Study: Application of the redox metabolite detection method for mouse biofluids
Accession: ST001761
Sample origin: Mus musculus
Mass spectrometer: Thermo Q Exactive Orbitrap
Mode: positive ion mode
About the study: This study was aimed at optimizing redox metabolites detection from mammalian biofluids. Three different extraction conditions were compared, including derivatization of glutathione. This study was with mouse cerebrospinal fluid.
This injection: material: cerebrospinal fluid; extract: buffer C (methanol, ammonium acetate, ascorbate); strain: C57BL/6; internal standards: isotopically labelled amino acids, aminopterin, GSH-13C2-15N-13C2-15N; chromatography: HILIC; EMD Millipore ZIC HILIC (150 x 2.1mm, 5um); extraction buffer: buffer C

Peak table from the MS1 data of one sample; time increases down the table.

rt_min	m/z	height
12.04	274.040	2.9e4
12.04	132.110	2.8e4
12.04	120.044	2.6e4
12.04	190.050	2.5e4
12.04	223.063	2.4e4
12.04	143.118	2.4e4
12.04	157.122	2.3e4
12.04	122.060	2.2e4
12.07	180.087	8.9e4
12.07	297.057	6.7e4
12.07	164.103	5.3e4
12.07	327.078	4.3e4
12.07	84.044	3.7e4
12.07	129.066	3.4e4
12.07	256.030	3.2e4
12.07	122.096	2.7e4
12.07	155.081	2.7e4
12.07	471.104	2.4e4
12.07	215.016	2.3e4
12.07	280.162	1.9e4
12.07	116.071	1.9e4
12.07	247.226	1.8e4
12.11	164.930	6.4e4
12.11	179.064	3.3e4
12.11	139.112	2.7e4
12.11	226.159	2.6e4
12.11	344.227	2.5e4
12.15	214.032	9.2e4
12.15	261.121	3.8e4
12.15	278.012	3.6e4
12.15	255.008	2.6e4
12.18	236.998	5.1e4
12.18	143.107	3.5e4
12.18	217.950	3.0e4
12.18	223.064	2.9e4
12.18	174.040	2.9e4
12.18	220.925	2.8e4
12.18	211.019	2.0e4
12.18	220.177	1.9e4
12.22	394.352	3.5e4
12.22	196.980	3.3e4
12.22	244.190	3.0e4
12.22	206.067	2.8e4
12.22	759.220	2.3e4
12.26	74.060	3.3e4
12.26	359.079	3.2e4
12.26	230.140	3.0e4
12.26	234.149	2.7e4
12.29	434.140	8.9e4
12.29	205.154	6.3e4
12.29	375.223	4.0e4
12.29	684.201	3.9e4
12.29	186.912	3.1e4
12.29	493.349	3.1e4
12.29	194.154	2.6e4
12.29	139.075	2.6e4
12.29	256.175	2.4e4
12.29	254.175	2.4e4
12.29	203.955	2.3e4
12.33	449.366	4.6e4
12.33	218.150	3.5e4
12.33	153.091	3.3e4
12.33	332.999	3.3e4
12.33	317.149	3.1e4
12.33	512.415	3.1e4
12.33	612.181	2.9e4
12.33	278.247	2.7e4
12.33	197.008	2.6e4
12.33	244.933	2.6e4
12.33	308.279	2.4e4
12.33	131.086	2.3e4
12.33	456.122	2.2e4
12.33	157.122	2.0e4
12.33	185.165	1.8e4
12.37	218.988	4.3e4
12.37	287.221	2.9e4
12.37	360.977	2.7e4
12.37	464.144	2.6e4
12.37	361.365	2.5e4
12.37	280.162	2.2e4
12.40	232.043	6.2e4
12.40	74.094	4.6e4
12.40	75.093	3.7e4
12.40	106.086	3.5e4
12.40	122.096	3.3e4
12.40	296.926	3.0e4
12.40	168.138	3.0e4
12.40	154.134	2.6e4
12.40	247.166	2.6e4
12.40	137.984	2.5e4
12.40	445.120	2.3e4
12.44	167.107	4.0e4
12.44	277.179	2.8e4
12.44	556.441	2.7e4
12.44	125.096	2.2e4
12.44	129.102	1.8e4
12.48	148.025	4.5e4
12.48	472.339	3.7e4
12.48	206.067	3.3e4
12.48	614.482	3.3e4
12.48	222.112	3.2e4
12.48	186.185	3.1e4
12.48	140.126	2.6e4
12.48	203.007	2.4e4
12.48	109.101	2.4e4
12.51	220.133	3.2e4
12.51	336.310	3.2e4
12.51	289.273	2.5e4
12.51	138.055	2.3e4
12.55	394.352	4.1e4
12.55	177.039	3.6e4
12.55	226.936	3.5e4
12.55	268.893	3.1e4
12.55	180.159	2.3e4
12.55	332.999	2.2e4
12.59	160.181	4.4e4
12.59	169.122	3.2e4
12.59	237.169	3.0e4
12.59	374.903	3.0e4
12.59	223.063	2.7e4
12.59	120.044	2.7e4
12.59	612.181	2.4e4
12.59	254.175	2.3e4
12.62	141.051	1.1e5
12.62	294.227	3.9e4
12.62	708.487	2.7e4
12.66	132.077	8.9e4
12.66	129.066	3.3e4
12.66	224.936	3.0e4
12.66	124.112	2.7e4
12.66	621.438	2.5e4
12.66	114.066	2.4e4
12.66	193.159	2.0e4
12.69	417.040	3.9e4
12.69	162.961	3.1e4
12.69	150.027	3.1e4
12.69	432.237	2.3e4
12.69	99.055	2.3e4
12.69	234.149	2.3e4
12.69	127.112	2.1e4
12.73	250.038	9.4e4
12.73	164.128	9.0e4
12.73	117.139	7.6e4
12.73	535.264	4.0e4
12.73	184.943	3.8e4
12.73	611.183	3.6e4
12.73	252.123	3.1e4
12.73	190.050	2.5e4
12.73	183.102	2.4e4
12.73	290.268	2.4e4
12.73	74.079	2.1e4
12.77	139.018	1.1e5
12.77	83.060	5.8e4
12.77	121.040	5.7e4
12.77	526.431	5.5e4
12.77	173.165	5.4e4
12.77	240.142	5.4e4
12.77	106.086	4.0e4
12.77	327.252	3.5e4
12.77	111.055	3.4e4
12.77	101.071	3.3e4
12.77	212.164	3.2e4
12.77	154.086	3.1e4
12.77	425.287	3.0e4
12.77	100.039	2.9e4
12.77	84.044	2.8e4
12.77	142.134	2.4e4
12.77	274.994	2.0e4
12.80	197.008	3.5e4
12.80	101.060	3.1e4
12.80	278.247	2.6e4
12.80	156.150	2.5e4
12.80	169.122	2.4e4
12.80	308.279	2.0e4
12.84	222.112	3.7e4
12.84	185.117	2.8e4
12.84	170.118	2.6e4
12.84	220.182	2.3e4
12.88	133.097	9.9e4
12.88	100.024	4.6e4
12.88	521.381	3.2e4
12.88	150.027	2.9e4
12.88	251.046	2.7e4
12.88	118.068	2.5e4
12.88	612.181	2.1e4
12.88	156.102	1.7e4
12.91	115.087	4.3e4
12.91	143.107	2.9e4
12.91	274.910	2.5e4
12.91	142.086	2.5e4
12.91	260.912	2.3e4
12.91	127.112	1.8e4
12.95	364.136	3.5e4
12.95	309.227	2.8e4
12.95	223.063	2.8e4
12.95	120.044	2.2e4
12.95	577.413	2.1e4
12.99	186.149	4.1e4
12.99	174.992	3.6e4
12.99	274.944	3.2e4
12.99	234.149	2.8e4
12.99	368.081	2.6e4
12.99	457.157	2.5e4
12.99	173.201	2.4e4
12.99	362.210	2.4e4
13.02	116.107	3.9e4
13.02	195.974	2.9e4
13.02	143.081	2.5e4
13.02	445.119	2.4e4
13.02	570.457	2.3e4
13.02	140.082	1.9e4
13.06	230.140	3.2e4
13.06	186.185	3.1e4
13.06	168.123	3.0e4
13.06	244.190	2.9e4
13.06	225.196	2.6e4
13.06	297.960	2.6e4
13.06	273.253	2.6e4
13.06	126.103	2.6e4
13.06	317.149	2.5e4
13.06	122.096	2.5e4
13.06	129.102	2.0e4
13.10	132.077	3.0e4
13.10	708.486	2.6e4
13.10	247.166	2.2e4
13.10	752.513	2.1e4
13.10	103.131	2.1e4
13.13	200.201	2.7e4
13.13	180.102	2.2e4
13.13	180.159	2.2e4
13.13	129.066	2.2e4
13.13	417.238	2.1e4
13.13	151.121	2.0e4
13.17	74.098	9.8e4
13.17	140.118	4.1e4
13.17	170.165	3.4e4
13.17	375.937	3.2e4
13.17	210.112	2.4e4
13.17	156.102	2.3e4
13.17	239.102	2.2e4
13.17	220.925	2.0e4
13.17	166.046	1.9e4
13.21	350.326	4.4e4
13.21	421.321	3.6e4
13.21	100.039	3.1e4
13.21	167.081	2.9e4
13.21	99.055	2.6e4
13.21	127.112	2.4e4
13.21	614.482	1.9e4
13.21	230.175	1.8e4
13.24	200.164	5.7e4
13.24	369.249	3.4e4
13.24	170.118	3.0e4
13.24	197.017	2.9e4
13.24	79.021	2.2e4
13.24	131.118	2.0e4
13.24	236.113	1.9e4
13.24	476.321	1.9e4
13.28	125.038	4.4e4
13.28	202.069	3.8e4
13.28	226.159	2.9e4
13.28	277.179	2.7e4
13.28	364.136	2.5e4
13.28	305.268	2.4e4
13.28	588.446	2.2e4
13.32	221.003	7.2e4
13.32	403.305	5.5e4
13.32	137.984	3.6e4
13.32	179.064	3.3e4
13.32	570.456	3.0e4
13.32	129.066	3.0e4
13.32	124.112	2.8e4
13.32	193.122	2.2e4
13.32	74.080	1.9e4
13.32	120.024	1.8e4
13.39	189.135	7.2e4
13.39	144.102	4.8e4
13.39	127.087	3.1e4
13.39	278.269	2.8e4
13.39	158.173	2.7e4
13.39	257.967	2.6e4
13.39	708.487	2.5e4
13.39	180.159	2.5e4
13.39	251.046	2.1e4
13.39	400.305	2.0e4
13.39	405.300	1.7e4
13.42	122.006	5.6e4
13.42	239.102	2.6e4
13.42	120.044	2.5e4
13.42	211.169	2.2e4
13.42	127.075	2.1e4
13.42	123.080	2.0e4
13.42	164.136	2.0e4
13.46	139.018	1.1e5
13.46	120.972	5.3e4
13.46	611.183	2.8e4
13.46	169.086	2.7e4
13.46	142.086	2.7e4
13.46	132.110	2.6e4
13.46	185.117	2.4e4
13.46	196.118	2.4e4
13.46	252.123	2.3e4
13.46	317.149	2.2e4
13.46	287.221	2.1e4
13.50	124.041	4.3e4
13.50	236.897	3.5e4
13.50	168.123	2.7e4
13.50	190.050	2.6e4
13.50	237.169	2.1e4
13.53	253.179	3.2e4
13.53	150.027	3.1e4
13.53	130.933	3.0e4
13.53	220.133	2.6e4
13.53	417.238	2.5e4
13.53	128.071	2.3e4
13.57	203.955	4.0e4
13.57	460.269	2.9e4
13.57	225.196	2.8e4
13.57	280.983	2.5e4
13.57	268.190	2.3e4
13.57	300.201	2.1e4
13.57	224.185	2.0e4
13.57	533.387	2.0e4
13.57	127.112	2.0e4
13.57	79.021	1.7e4
13.57	685.203	1.7e4
13.61	261.121	3.2e4
13.61	220.919	2.8e4
13.61	278.247	2.7e4
13.61	183.102	2.5e4
13.61	512.415	2.5e4
13.61	139.087	2.3e4
13.64	139.075	3.6e4
13.64	162.099	3.3e4
13.64	457.157	2.9e4
13.64	332.005	2.6e4
13.68	570.456	3.7e4
13.68	237.169	3.0e4
13.68	251.070	2.9e4
13.68	230.175	2.6e4
13.68	166.046	2.3e4
13.68	122.060	2.2e4
13.72	316.188	5.4e4
13.72	327.078	3.9e4
13.72	260.912	3.2e4
13.72	101.060	2.9e4
13.72	196.105	2.2e4
13.72	236.113	2.1e4
13.72	155.982	2.1e4
13.72	121.076	2.1e4
13.72	305.268	2.0e4
13.75	244.933	3.8e4
13.75	158.173	3.5e4
13.75	249.108	3.4e4
13.75	109.101	3.0e4
13.75	233.967	2.2e4
13.75	172.141	2.1e4
13.75	254.175	1.8e4
13.79	118.068	2.7e4
13.79	174.112	2.3e4
13.79	180.102	2.0e4
13.83	206.067	2.8e4
13.83	287.221	2.7e4
13.83	164.136	2.1e4
13.86	280.162	2.1e4
13.86	230.175	2.0e4
13.94	758.219	3.1e4
13.94	244.933	3.1e4
13.94	476.321	2.3e4
13.97	222.112	3.1e4
13.97	493.349	3.0e4
13.97	140.959	2.4e4
13.97	220.177	2.0e4
14.01	417.040	2.8e4
14.01	612.181	2.6e4
14.01	103.956	2.1e4
14.01	99.055	1.8e4
14.03	129.102	1.1e5
14.03	557.246	7.8e4
14.03	241.154	5.2e4
14.03	409.183	5.0e4
14.03	252.159	5.0e4
14.03	312.167	4.5e4
14.03	521.381	2.9e4
14.03	294.206	2.8e4
14.03	588.446	2.5e4
14.03	308.279	2.5e4
14.03	196.105	2.4e4
14.03	254.175	2.4e4
14.03	363.046	2.3e4
14.03	159.157	2.3e4
14.03	170.129	2.2e4
14.03	197.154	2.2e4
14.03	218.895	2.0e4
14.03	577.413	1.9e4
14.03	200.128	1.8e4
14.06	355.154	8.7e4
14.06	231.069	7.9e4
14.06	372.065	4.6e4
14.06	238.180	3.6e4
